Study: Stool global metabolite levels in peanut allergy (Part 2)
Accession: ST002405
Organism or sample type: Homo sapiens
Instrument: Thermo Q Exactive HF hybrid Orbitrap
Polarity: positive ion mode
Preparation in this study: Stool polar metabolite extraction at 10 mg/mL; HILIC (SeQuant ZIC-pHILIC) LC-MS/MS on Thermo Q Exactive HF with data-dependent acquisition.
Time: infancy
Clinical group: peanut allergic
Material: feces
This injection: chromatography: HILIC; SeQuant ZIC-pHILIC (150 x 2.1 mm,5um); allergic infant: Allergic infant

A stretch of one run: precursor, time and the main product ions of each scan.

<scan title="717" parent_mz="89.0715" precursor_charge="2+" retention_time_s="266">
<MZ>72.0452 89.0715 72.0815</MZ>
<I>100 15 5</I>
</scan>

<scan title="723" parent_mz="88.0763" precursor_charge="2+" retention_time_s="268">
<MZ>88.0763 70.0659 86.3679 78.6191 77.9451 107.8837 109.4032 72.2397 78.6015 69.3649</MZ>
<I>100 23 2 2 2 2 1 1 1 1</I>
</scan>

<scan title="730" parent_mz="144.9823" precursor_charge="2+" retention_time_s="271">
<MZ>121.9664 62.9299 144.9823 99.0641 103.9562</MZ>
<I>100 51 12 6 5</I>
</scan>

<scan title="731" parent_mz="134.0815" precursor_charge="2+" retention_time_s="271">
<MZ>74.0608 56.0503 134.0809 116.0713 84.8666 88.0401 84.9276 102.0556 71.3136 77.7811</MZ>
<I>100 36 21 9 4 4 3 3 3 3</I>
</scan>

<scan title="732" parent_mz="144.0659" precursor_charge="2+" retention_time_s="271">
<MZ>144.0656 98.0606 68.0502 153.7074 74.0242</MZ>
<I>100 86 14 3 3</I>
</scan>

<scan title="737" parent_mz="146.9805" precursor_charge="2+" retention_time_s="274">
<MZ>123.9646 64.9281 146.9805 105.9543</MZ>
<I>100 56 12 5</I>
</scan>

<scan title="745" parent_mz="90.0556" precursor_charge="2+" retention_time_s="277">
<MZ>73.0485 72.0816 90.0554 75.3428 85.8694 78.6534 82.0985 72.0454 77.9351 78.5447</MZ>
<I>100 56 24 6 6 5 5 5 4 4</I>
</scan>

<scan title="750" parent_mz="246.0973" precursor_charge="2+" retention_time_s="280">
<MZ>126.0552 168.0656 84.0451 138.0550 108.0448 246.0980 98.0608 96.0447 228.0862 80.0502</MZ>
<I>100 69 27 23 15 10 9 8 5 5</I>
</scan>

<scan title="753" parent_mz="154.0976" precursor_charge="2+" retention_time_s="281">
<MZ>95.0610 154.0977 136.0870 112.0873 68.0503</MZ>
<I>100 59 23 21 5</I>
</scan>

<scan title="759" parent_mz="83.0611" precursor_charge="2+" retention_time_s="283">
<MZ>83.0611 78.6522 75.3453 85.9736 78.6578 85.9155 55.0552 78.6227 69.3188 72.2377</MZ>
<I>100 8 6 6 6 6 6 5 5 5</I>
</scan>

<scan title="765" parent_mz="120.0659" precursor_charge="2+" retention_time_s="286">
<MZ>60.0452 102.0555 120.0662 74.0611</MZ>
<I>100 26 12 4</I>
</scan>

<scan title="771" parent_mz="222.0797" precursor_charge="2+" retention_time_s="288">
<MZ>86.0607 120.0481 176.0724 163.0424 103.0395 130.0652 222.0788 85.0289 77.9470</MZ>
<I>100 38 37 37 33 12 12 7 4</I>
</scan>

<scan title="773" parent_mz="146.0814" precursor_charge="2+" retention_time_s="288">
<MZ>76.0401 71.0501 88.6549 107.8824 84.6679 77.4869 77.3467 92.9518 80.8805 84.4319</MZ>
<I>100 29 28 28 28 23 23 21 21 21</I>
</scan>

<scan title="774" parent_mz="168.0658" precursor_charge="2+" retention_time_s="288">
<MZ>126.0552 168.0655 108.0448 96.0450 80.0501 98.0605 138.0550 127.0505 81.0341 150.0548</MZ>
<I>100 96 42 19 17 17 16 15 6 6</I>
</scan>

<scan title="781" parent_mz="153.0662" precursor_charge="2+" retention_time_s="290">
<MZ>153.0659 126.0552 110.0605 108.0446 92.0500 136.0394 96.0447 80.0500 78.1131 85.3951</MZ>
<I>100 7 7 6 5 3 2 2 1 1</I>
</scan>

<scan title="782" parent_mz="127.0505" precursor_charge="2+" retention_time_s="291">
<MZ>127.0504 110.0241 84.0450 109.0401 54.0347 82.0294 56.0503 85.0657 77.7112 81.2045</MZ>
<I>100 25 9 8 5 3 3 1 1 1</I>
</scan>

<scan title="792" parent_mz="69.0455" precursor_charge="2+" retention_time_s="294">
<MZ>69.0455</MZ>
<I>100</I>
</scan>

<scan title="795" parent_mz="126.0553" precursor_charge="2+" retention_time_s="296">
<MZ>84.0451 126.0552 108.0448 80.0503 98.0609 53.0396 75.5190</MZ>
<I>100 49 18 9 9 4 3</I>
</scan>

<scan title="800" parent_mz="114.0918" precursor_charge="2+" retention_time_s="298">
<MZ>114.0917 68.0502 72.0816 86.0604 69.0707 79.0550 96.0813 55.0551 78.7365 54.1297</MZ>
<I>100 20 17 11 7 5 4 4 2 2</I>
</scan>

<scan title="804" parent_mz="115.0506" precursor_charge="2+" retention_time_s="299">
<MZ>115.0505 73.0404 55.0188 72.0451 98.0241 70.0295 78.7573 61.0406 72.3294 86.0816</MZ>
<I>100 38 31 15 14 14 6 5 5 5</I>
</scan>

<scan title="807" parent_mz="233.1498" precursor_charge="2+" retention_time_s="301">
<MZ>86.0971 233.1491 74.0608 215.1395 120.0658 56.0507</MZ>
<I>100 15 12 6 4 4</I>
</scan>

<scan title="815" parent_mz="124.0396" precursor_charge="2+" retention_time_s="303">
<MZ>124.0396 96.0450 80.0502 78.0346 68.0503 78.7445</MZ>
<I>100 19 12 3 1 1</I>
</scan>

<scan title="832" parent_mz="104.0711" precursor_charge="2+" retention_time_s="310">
<MZ>62.0609 86.0606 104.0711 86.3665 85.5192 107.8863 54.1291 78.1030 58.9391 89.2632</MZ>
<I>100 70 20 14 14 14 13 13 12 12</I>
</scan>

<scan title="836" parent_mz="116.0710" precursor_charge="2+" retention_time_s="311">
<MZ>116.0710 71.0500 70.0660 99.0445 98.0608 55.0551 86.3581 55.0188 78.8357 58.9318</MZ>
<I>100 77 46 44 21 7 5 4 4 4</I>
</scan>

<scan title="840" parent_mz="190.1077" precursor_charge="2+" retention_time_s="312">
<MZ>162.0550 190.1074 116.0498 130.0864 172.0967 144.0442 112.0757 116.0710 144.1023 144.1386</MZ>
<I>100 87 69 57 47 33 32 21 19 19</I>
</scan>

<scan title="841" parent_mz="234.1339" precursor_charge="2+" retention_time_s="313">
<MZ>90.0556 234.1335 198.1128 216.1229 86.0971 87.1002 81.0706 144.9933 217.1070 109.0652</MZ>
<I>100 79 41 35 27 20 14 14 14 11</I>
</scan>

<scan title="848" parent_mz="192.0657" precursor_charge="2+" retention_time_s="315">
<MZ>146.0601 174.0551 128.0497 132.0457 86.0605 192.0654</MZ>
<I>100 16 14 6 4 4</I>
</scan>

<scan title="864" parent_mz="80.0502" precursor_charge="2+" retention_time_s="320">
<MZ>80.0502 53.0394</MZ>
<I>100 2</I>
</scan>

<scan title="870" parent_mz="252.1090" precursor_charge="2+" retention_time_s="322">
<MZ>136.0620 252.1091 117.0550 119.0356</MZ>
<I>100 10 5 4</I>
</scan>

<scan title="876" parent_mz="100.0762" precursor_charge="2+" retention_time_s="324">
<MZ>100.0762 56.0504 82.0659 83.0861 55.0552 72.0815</MZ>
<I>100 13 4 2 2 1</I>
</scan>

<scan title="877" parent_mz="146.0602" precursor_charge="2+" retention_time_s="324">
<MZ>146.0601 128.0497 90.0555 58.0659 104.0712 91.0549 107.8767 96.2223 57.0343 118.0651</MZ>
<I>100 24 6 4 1 1 1 1 1 1</I>
</scan>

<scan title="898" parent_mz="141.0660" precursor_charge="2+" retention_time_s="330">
<MZ>141.0659 123.0555 95.0609 124.0396 81.0454 82.0532 111.0555 68.0502 99.0558 78.2602</MZ>
<I>100 52 26 24 19 19 10 5 3 2</I>
</scan>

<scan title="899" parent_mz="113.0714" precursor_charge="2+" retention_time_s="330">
<MZ>95.0610 113.0713 68.0503</MZ>
<I>100 68 12</I>
</scan>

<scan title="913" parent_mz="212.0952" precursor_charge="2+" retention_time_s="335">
<MZ>212.0951 58.0660 195.0769 72.0816 123.0115 90.0920 125.0713 194.0802 166.0839 70.0659</MZ>
<I>100 5 5 4 3 3 2 2 2 1</I>
</scan>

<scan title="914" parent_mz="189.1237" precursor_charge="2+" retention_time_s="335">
<MZ>72.0816 86.0971 189.1233 55.0551</MZ>
<I>100 28 11 11</I>
</scan>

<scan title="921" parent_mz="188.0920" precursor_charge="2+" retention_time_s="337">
<MZ>170.0811 146.0603 188.0920 84.0450 129.0547 114.0554 111.0443 118.0655 128.0709 126.0554</MZ>
<I>100 50 45 35 29 26 25 21 21 17</I>
</scan>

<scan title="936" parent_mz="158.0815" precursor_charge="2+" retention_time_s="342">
<MZ>112.0761 70.0659 158.0815 140.0706 116.0709 98.0610 94.0658 122.0602 96.0449 84.0451</MZ>
<I>100 92 70 45 22 16 10 8 8 6</I>
</scan>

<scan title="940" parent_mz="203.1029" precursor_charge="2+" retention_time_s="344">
<MZ>114.0553 86.0607 90.0555 86.0972 132.1020 161.0924 77.9428 85.3883 58.9361 78.1850</MZ>
<I>100 64 48 18 17 10 4 4 4 3</I>
</scan>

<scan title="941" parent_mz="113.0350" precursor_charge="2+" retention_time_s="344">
<MZ>95.0610 113.0350 70.0296 96.0087 68.0503</MZ>
<I>100 50 17 12 11</I>
</scan>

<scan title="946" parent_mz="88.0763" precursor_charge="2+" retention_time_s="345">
<MZ>70.0659 88.0763 71.0499 53.0394</MZ>
<I>100 76 18 10</I>
</scan>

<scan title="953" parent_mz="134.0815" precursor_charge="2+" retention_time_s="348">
<MZ>116.0711 92.0712 74.0609 134.0815 56.0504 74.5695 107.8818 132.3576 86.3684 85.1314</MZ>
<I>100 81 68 13 10 9 8 8 7 7</I>
</scan>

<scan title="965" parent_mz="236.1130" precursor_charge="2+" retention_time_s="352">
<MZ>86.0970 87.1003 126.0551 186.0761 204.0870 144.0654 138.0549 84.0449 168.0656 96.0450</MZ>
<I>100 60 57 41 38 28 27 23 11 11</I>
</scan>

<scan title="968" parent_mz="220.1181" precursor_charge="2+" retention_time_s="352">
<MZ>90.0556 220.1180 202.1073 184.0969 174.1125 116.0347 85.0655 178.0711 72.0450 67.0549</MZ>
<I>100 99 51 24 23 10 6 6 6 6</I>
</scan>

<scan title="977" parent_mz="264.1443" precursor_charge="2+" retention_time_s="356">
<MZ>246.1337 228.1231 200.1283 218.1385 186.0587 264.1422 87.0321 246.0809 86.0972 228.0691</MZ>
<I>100 39 38 19 16 13 12 9 7 6</I>
</scan>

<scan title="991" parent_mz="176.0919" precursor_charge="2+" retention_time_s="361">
<MZ>116.0709 87.0447 70.0659 176.0918 120.0659 130.0866 74.0608 102.0555 158.0811 98.0603</MZ>
<I>100 84 34 33 29 17 14 12 11 10</I>
</scan>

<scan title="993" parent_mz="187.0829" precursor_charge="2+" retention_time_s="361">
<MZ>115.0505 144.0769 99.0559 170.0559 169.0499 81.0706</MZ>
<I>100 56 16 13 7 6</I>
</scan>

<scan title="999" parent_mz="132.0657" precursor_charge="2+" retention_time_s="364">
<MZ>76.0400 86.0970 57.0345 78.1753 85.5294 81.6851 77.9486 89.4585 85.5351 85.4370</MZ>
<I>100 55 33 12 12 11 11 10 10 10</I>
</scan>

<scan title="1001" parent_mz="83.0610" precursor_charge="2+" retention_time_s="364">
<MZ>83.0610 80.8371 77.9470 86.3688 92.8957 58.9413 97.4378 77.6062 93.0732 97.5581</MZ>
<I>100 18 17 15 13 12 12 12 12 11</I>
</scan>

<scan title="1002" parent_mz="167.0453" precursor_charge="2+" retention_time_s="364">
<MZ>167.0445 110.0352 140.0343 94.0294 55.0299 104.0136 78.0346 82.0407 128.0457</MZ>
<I>100 74 70 23 16 14 11 9 6</I>
</scan>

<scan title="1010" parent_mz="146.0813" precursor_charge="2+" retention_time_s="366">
<MZ>100.0762 146.0812 128.0708 82.0659 72.0815 83.0497 129.0548 55.0550 111.0446 70.0660</MZ>
<I>100 47 29 22 13 12 6 6 5 3</I>
</scan>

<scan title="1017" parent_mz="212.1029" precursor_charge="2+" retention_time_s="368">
<MZ>58.0660 124.0870 110.0718 72.0815 166.0977 90.0919 123.0113 109.0763 156.0773 170.0922</MZ>
<I>100 97 83 76 70 61 56 52 48 44</I>
</scan>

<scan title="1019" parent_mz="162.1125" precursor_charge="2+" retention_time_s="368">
<MZ>116.1073 102.0554 58.0660 162.1124 56.0504 74.0608 74.0244 84.0451</MZ>
<I>100 95 57 47 39 32 22 12</I>
</scan>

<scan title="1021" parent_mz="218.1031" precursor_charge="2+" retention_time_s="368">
<MZ>158.0812 112.0760 113.0794 70.0659 113.0602 71.0692 60.0452 69.0344 176.1111 200.0918</MZ>
<I>100 53 51 47 34 28 24 23 19 18</I>
</scan>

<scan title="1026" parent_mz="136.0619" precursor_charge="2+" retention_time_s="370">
<MZ>136.0620 119.0355 94.0408 92.0250 67.0299</MZ>
<I>100 10 2 1 1</I>
</scan>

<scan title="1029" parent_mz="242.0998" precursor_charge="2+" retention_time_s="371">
<MZ>242.0999 224.0890 153.0522 112.0373 83.0612</MZ>
<I>100 5 5 5 1</I>
</scan>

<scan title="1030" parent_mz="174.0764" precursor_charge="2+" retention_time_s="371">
<MZ>114.0553 156.0655 174.0763 60.0452 156.1022 87.0447 97.0289 86.0608 72.0453 96.0451</MZ>
<I>100 30 21 18 14 10 10 7 7 7</I>
</scan>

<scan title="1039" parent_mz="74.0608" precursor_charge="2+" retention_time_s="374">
<MZ>74.0608 56.0504 57.0344 78.2777 81.8526 71.9396 78.3335 89.6471</MZ>
<I>100 82 32 3 3 3 3 2</I>
</scan>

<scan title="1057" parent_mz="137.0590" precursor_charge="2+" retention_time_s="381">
<MZ>120.0395 95.0439 119.0352 93.0284 94.0407 110.0353 110.0548</MZ>
<I>100 15 15 9 9 8 6</I>
</scan>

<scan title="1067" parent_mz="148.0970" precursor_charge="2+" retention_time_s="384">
<MZ>131.0704 113.0603 85.0655 130.0865 67.0550 82.4497 96.2332 86.1538 94.6546 95.0502</MZ>
<I>100 69 43 40 16 16 15 15 14 14</I>
</scan>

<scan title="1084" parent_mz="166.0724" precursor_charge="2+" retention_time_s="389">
<MZ>166.0725 149.0459 124.0508 107.0243 96.0562 69.0455 142.0614 67.0299 79.0298 121.0512</MZ>
<I>100 14 7 2 2 1 1 1 1 1</I>
</scan>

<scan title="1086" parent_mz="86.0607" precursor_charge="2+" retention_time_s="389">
<MZ>86.0607 69.0343 77.9444 88.6798 80.9693 92.9488 88.4883 62.1827</MZ>
<I>100 6 1 1 1 1 1 1</I>
</scan>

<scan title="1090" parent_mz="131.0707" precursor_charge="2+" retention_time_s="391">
<MZ>113.0601 67.0551 69.0706 85.0656 71.0498 95.0496 131.0724 86.0970 85.3712 85.3995</MZ>
<I>100 57 39 36 33 32 24 9 8 8</I>
</scan>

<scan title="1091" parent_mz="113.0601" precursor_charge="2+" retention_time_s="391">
<MZ>71.0499 67.0550 113.0605 95.0497 85.0656 107.8839 95.0608 77.9456 65.0395 86.3662</MZ>
<I>100 50 38 18 6 4 4 4 4 3</I>
</scan>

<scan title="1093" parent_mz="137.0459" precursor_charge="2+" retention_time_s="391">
<MZ>137.0459 120.0396 110.0354 119.0355 94.0405 95.0439 93.0283 82.0406 55.0301</MZ>
<I>100 20 10 8 5 3 2 2 1</I>
</scan>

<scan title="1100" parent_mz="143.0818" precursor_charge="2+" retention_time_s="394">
<MZ>143.0816 81.0454 125.0712 95.0610</MZ>
<I>100 75 57 43</I>
</scan>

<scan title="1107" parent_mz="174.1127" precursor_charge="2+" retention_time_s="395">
<MZ>174.1126 114.0553 156.1020 87.0447 86.0606 88.0763 156.0655 138.0914 128.0708 132.0663</MZ>
<I>100 71 56 38 30 26 23 20 11 9</I>
</scan>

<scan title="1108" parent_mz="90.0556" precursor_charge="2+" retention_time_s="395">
<MZ>72.0816 74.9681 75.0880 85.5352 78.3415 75.0178 71.9234 73.0847 81.7758 90.0558</MZ>
<I>100 13 11 10 10 9 9 9 9 8</I>
</scan>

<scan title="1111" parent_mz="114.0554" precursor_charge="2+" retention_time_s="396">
<MZ>68.0503 114.0553 79.0548 96.0812 69.0707</MZ>
<I>100 31 4 4 3</I>
</scan>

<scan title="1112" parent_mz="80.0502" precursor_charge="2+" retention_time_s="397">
<MZ>80.0502 53.0395</MZ>
<I>100 2</I>
</scan>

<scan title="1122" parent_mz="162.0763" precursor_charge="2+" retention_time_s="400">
<MZ>102.0554 116.1073 84.0451 116.0710 74.0608 58.0660 56.0504 120.0658 144.0654 162.0763</MZ>
<I>100 78 67 65 48 44 41 40 39 23</I>
</scan>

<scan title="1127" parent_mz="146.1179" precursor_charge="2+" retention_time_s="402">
<MZ>86.0607 100.1126 100.0763 146.1181 87.0448</MZ>
<I>100 40 20 5 4</I>
</scan>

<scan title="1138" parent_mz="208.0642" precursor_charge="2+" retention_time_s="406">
<MZ>144.0656 98.0605 166.0532 56.0503 74.0243 68.0503 208.0636 146.0604</MZ>
<I>100 26 9 9 8 7 6 4</I>
</scan>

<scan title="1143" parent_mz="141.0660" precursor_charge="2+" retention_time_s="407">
<MZ>141.0659 95.0609 96.0687 123.0559 97.0765</MZ>
<I>100 41 15 2 2</I>
</scan>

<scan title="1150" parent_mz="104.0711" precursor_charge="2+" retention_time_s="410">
<MZ>86.0608 104.0711 77.8171 81.1772 77.9410 84.9916 84.9126 108.1069 57.0345 81.1827</MZ>
<I>100 41 33 32 30 30 29 29 27 27</I>
</scan>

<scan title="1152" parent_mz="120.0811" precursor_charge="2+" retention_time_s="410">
<MZ>120.0811 103.0547 93.0705 74.0608 91.0548 56.0503 95.0496 105.0451 102.0554 53.0394</MZ>
<I>100 35 6 5 5 2 2 1 1 1</I>
</scan>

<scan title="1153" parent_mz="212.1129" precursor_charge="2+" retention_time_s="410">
<MZ>127.0393 145.0496 58.0660 72.0815 123.0114 90.0920 88.0763 159.0658 110.0716 85.0290</MZ>
<I>100 96 79 50 49 33 24 23 23 22</I>
</scan>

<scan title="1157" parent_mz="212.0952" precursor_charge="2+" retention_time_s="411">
<MZ>212.0952 145.0497 127.0392 58.0660 72.0816 123.0112 90.0919 159.0655 88.0764 69.0343</MZ>
<I>100 8 7 5 4 3 3 2 2 2</I>
</scan>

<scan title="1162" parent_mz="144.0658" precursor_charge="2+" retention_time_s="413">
<MZ>144.0658 98.0606 82.0487 126.0749 96.0643 81.0454 84.0451 74.0609 56.0504 102.0557</MZ>
<I>100 92 72 68 47 38 38 21 20 16</I>
</scan>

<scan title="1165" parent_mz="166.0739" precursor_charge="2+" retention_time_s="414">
<MZ>120.0811 103.0547 166.0724 131.0493</MZ>
<I>100 16 12 3</I>
</scan>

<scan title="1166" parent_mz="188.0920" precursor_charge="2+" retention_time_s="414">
<MZ>188.0920 170.0815 111.0443 128.0709 83.0499 60.0452 170.1175 84.0450 126.0551 109.1016</MZ>
<I>100 68 41 38 36 35 31 30 27 25</I>
</scan>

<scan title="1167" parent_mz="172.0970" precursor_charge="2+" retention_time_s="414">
<MZ>172.0978 126.0916 108.0813 154.0862 80.0507 83.0742 93.0587 98.0974 97.0726 55.0556</MZ>
<I>100 88 47 33 10 9 9 8 4 3</I>
</scan>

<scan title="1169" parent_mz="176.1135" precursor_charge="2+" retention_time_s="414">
<MZ>129.1049 111.0814 176.1135 130.0864 158.0788 140.0802</MZ>
<I>100 18 8 4 3 3</I>
</scan>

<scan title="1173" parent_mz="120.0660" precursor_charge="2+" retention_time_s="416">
<MZ>103.0547 93.0705 74.0608 91.0549 95.0498 56.0503 105.0453 77.0394 102.0554 53.0395</MZ>
<I>100 19 14 13 9 6 5 3 3 3</I>
</scan>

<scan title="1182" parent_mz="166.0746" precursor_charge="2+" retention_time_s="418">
<MZ>120.0811 103.0547</MZ>
<I>100 17</I>
</scan>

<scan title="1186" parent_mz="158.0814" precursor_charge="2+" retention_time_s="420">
<MZ>112.0761 158.0812 116.0708 68.0503 71.0500 84.0815 88.0763 140.0701 94.0655 60.0452</MZ>
<I>100 56 37 22 18 17 11 8 7 6</I>
</scan>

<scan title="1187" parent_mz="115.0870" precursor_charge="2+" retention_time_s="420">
<MZ>70.0659 115.0869 97.0763</MZ>
<I>100 25 5</I>
</scan>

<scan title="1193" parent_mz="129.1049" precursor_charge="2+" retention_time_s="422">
<MZ>129.1048 111.0815 100.0938 98.0786 101.0697 85.0632</MZ>
<I>100 29 6 4 2 1</I>
</scan>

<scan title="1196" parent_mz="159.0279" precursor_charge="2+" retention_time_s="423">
<MZ>159.0278 113.0797 99.0444 70.0660 127.0389 97.0289 55.0187 71.0499 117.0744 153.3939</MZ>
<I>100 27 24 24 21 12 11 6 6 5</I>
</scan>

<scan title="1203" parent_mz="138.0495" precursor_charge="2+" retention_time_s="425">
<MZ>138.0502 111.0389 120.0397 95.0436 110.0355 111.0318 83.0441 94.0406 121.7853 81.7992</MZ>
<I>100 8 7 4 3 1 1 1 1 1</I>
</scan>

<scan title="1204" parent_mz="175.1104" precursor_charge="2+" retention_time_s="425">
<MZ>128.1013 110.0781 157.0690 175.1095 72.0816 129.1045 139.0761 104.0713 58.0661</MZ>
<I>100 17 12 12 10 8 5 5 4</I>
</scan>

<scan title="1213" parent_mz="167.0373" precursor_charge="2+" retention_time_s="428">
<MZ>121.0846 104.0580 103.0394 121.0321 120.0811 65.0063 57.0343 167.0373 132.0527 103.0546</MZ>
<I>100 16 16 14 13 6 5 4 4 3</I>
</scan>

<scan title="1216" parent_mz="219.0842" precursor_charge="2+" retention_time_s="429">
<MZ>219.0842 106.0504 74.0610 115.0393 86.0608 116.0708 114.0556 183.0667 78.7892 78.8260</MZ>
<I>100 3 3 2 1 1 1 1 1 1</I>
</scan>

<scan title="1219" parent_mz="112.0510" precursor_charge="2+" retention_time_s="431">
<MZ>112.0509 95.0245 69.0456 95.0608 68.0503 94.0404 78.8332 75.5137 86.1644 68.0139</MZ>
<I>100 19 6 5 3 3 2 1 1 1</I>
</scan>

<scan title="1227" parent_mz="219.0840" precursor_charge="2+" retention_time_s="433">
<MZ>219.0840 85.5085 106.0504 81.7105 81.7472 107.8795</MZ>
<I>100 1 1 1 1 1</I>
</scan>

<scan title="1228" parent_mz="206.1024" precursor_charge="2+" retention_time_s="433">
<MZ>160.0428 188.0919 170.0811 116.0167 206.1023 146.0814 83.0498 128.0711 90.0558 85.0529</MZ>
<I>100 88 51 48 28 23 22 21 20 19</I>
</scan>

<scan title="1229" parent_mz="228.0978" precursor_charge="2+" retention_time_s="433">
<MZ>112.0509 95.0246 110.0717 83.0611 156.0766 182.0924</MZ>
<I>100 8 5 4 4 3</I>
</scan>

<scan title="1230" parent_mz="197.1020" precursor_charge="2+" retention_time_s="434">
<MZ>69.0343 111.0445 129.0549 81.0342 83.0499 85.0292 147.0655 87.0447 75.0447 125.0598</MZ>
<I>100 48 38 35 26 22 14 13 12 12</I>
</scan>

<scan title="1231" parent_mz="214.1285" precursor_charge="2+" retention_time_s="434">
<MZ>69.0342 197.1023 129.0553 111.0446 81.0343 179.0918 147.0658 143.0704 165.0765 161.0808</MZ>
<I>100 77 58 56 48 35 33 14 13 12</I>
</scan>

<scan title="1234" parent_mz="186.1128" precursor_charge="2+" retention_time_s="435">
<MZ>128.0708 82.0658 186.1122 55.0551 140.1072</MZ>
<I>100 34 32 7 4</I>
</scan>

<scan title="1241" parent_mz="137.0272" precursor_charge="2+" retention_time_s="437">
<MZ>110.0353 119.0355 94.0406 82.0407 55.0300 55.0187 67.0298 73.0293</MZ>
<I>100 84 46 19 13 8 7 6</I>
</scan>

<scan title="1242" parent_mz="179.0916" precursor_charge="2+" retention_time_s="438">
<MZ>69.0343 81.0342 111.0443 85.0291 83.0498 129.0548 147.0652 57.0343 61.0293 75.0449</MZ>
<I>100 96 37 27 25 18 18 13 11 11</I>
</scan>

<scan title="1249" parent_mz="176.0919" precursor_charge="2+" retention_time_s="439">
<MZ>129.1048 116.0709 71.0499 134.0813 60.0452 70.0659 158.0810 88.0763 130.0863 111.0813</MZ>
<I>100 83 73 62 34 33 33 24 17 14</I>
</scan>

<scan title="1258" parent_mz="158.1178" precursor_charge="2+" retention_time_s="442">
<MZ>112.1124 112.0761 116.0709 71.0499 158.1176 68.0503 95.0861 88.0763 98.0606 70.0659</MZ>
<I>100 76 75 29 21 19 19 18 15 12</I>
</scan>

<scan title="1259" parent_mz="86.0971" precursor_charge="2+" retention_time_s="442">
<MZ>86.0971 77.9422 71.5847 77.9472 74.6670 58.0660 89.1989 54.1275 74.6848 77.9668</MZ>
<I>100 21 11 11 10 9 8 8 8 8</I>
</scan>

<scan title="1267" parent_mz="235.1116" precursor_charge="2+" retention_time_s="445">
<MZ>86.0971 56.0504 235.1109 58.0660 100.0762 88.0222 134.0271</MZ>
<I>100 10 8 6 6 5 4</I>
</scan>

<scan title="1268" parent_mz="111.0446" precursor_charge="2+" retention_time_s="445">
<MZ>111.0446 83.0497 55.0551 82.0533 83.0613 55.0187 65.0396 77.6273 69.0344 92.9123</MZ>
<I>100 77 50 43 42 39 12 11 10 10</I>
</scan>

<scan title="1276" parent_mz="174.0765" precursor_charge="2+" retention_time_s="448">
<MZ>156.0656 174.0762 84.0450 87.1003 156.1018 86.0971 114.0552 82.0659 128.0709 133.1060</MZ>
<I>100 57 39 35 35 29 29 28 27 20</I>
</scan>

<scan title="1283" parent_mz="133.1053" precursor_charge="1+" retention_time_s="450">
<MZ>87.1003 86.0970 133.1056</MZ>
<I>100 22 7</I>
</scan>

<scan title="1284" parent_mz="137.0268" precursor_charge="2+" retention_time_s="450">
<MZ>55.0187 73.0292 119.0164 110.0353 65.0064 119.0355 94.0407 82.0407</MZ>
<I>100 97 56 47 45 39 19 8</I>
</scan>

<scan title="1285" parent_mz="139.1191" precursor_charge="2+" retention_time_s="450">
<MZ>92.1108 81.0454 139.1186 122.0718</MZ>
<I>100 5 5 4</I>
</scan>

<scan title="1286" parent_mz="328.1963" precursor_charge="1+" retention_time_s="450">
<MZ>132.1020 86.0970</MZ>
<I>100 46</I>
</scan>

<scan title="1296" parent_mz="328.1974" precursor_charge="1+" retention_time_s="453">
<MZ>132.1021 86.0971</MZ>
<I>100 40</I>
</scan>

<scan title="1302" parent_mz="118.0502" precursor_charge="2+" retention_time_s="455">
<MZ>76.0400 72.0815 86.3577 84.7063 54.1235 55.0552 77.9402 107.8738 77.6094 77.5628</MZ>
<I>100 33 4 4 4 4 4 4 3 3</I>
</scan>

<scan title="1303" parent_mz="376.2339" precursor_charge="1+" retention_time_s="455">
<MZ>132.1021 86.0971</MZ>
<I>100 43</I>
</scan>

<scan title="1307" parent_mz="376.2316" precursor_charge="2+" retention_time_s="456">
<MZ>132.1020 86.0970</MZ>
<I>100 37</I>
</scan>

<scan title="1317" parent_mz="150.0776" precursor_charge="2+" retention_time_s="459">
<MZ>150.0776 109.0512 133.0510 119.0357 94.0404 135.0539 82.0409 56.0503 123.0669 106.0401</MZ>
<I>100 5 4 1 1 1 1 1 1 1</I>
</scan>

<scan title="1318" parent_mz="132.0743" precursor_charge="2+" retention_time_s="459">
<MZ>86.0970</MZ>
<I>100</I>
</scan>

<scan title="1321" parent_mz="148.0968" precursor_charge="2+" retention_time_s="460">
<MZ>102.0918 102.0555 58.0660 56.0503 148.0969 74.0608 74.0244 84.0449 59.0501</MZ>
<I>100 79 64 49 34 31 23 15 4</I>
</scan>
